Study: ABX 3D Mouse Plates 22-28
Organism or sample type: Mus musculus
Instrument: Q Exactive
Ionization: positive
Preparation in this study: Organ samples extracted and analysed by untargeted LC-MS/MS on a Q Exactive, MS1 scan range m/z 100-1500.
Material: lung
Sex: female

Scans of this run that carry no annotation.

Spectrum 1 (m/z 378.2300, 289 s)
190.032/3
276.785/3
325.195/3
378.233/100

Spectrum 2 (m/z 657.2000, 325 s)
70.065/5
75.923/3
86.096/6
460.490/4
498.149/6
557.163/20
616.177/100
617.180/15

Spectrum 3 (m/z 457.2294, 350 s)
146.982/52
170.157/9
311.257/28
315.208/7
457.233/100

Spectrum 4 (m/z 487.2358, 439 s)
56.965/5
148.997/10
339.289/4
367.194/100
368.197/12
441.230/3

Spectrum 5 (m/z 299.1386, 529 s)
271.144/10
299.139/100

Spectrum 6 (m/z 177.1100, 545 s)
58.066/5
85.083/4
89.060/6
96.080/5
119.060/4
135.067/7
135.926/9
136.051/4
136.087/11
153.937/10
177.114/100

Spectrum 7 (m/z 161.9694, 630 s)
69.957/100
129.962/93

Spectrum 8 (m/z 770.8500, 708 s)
90.977/41
158.964/56
195.003/3
226.951/100
294.939/4
362.927/15
430.913/3

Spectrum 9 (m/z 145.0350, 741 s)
55.935/2
62.929/8
78.997/1
84.960/10
97.008/4
103.956/4
104.008/4
118.967/4
121.966/46
122.019/100
123.022/1
126.955/2
140.030/2
145.035/3
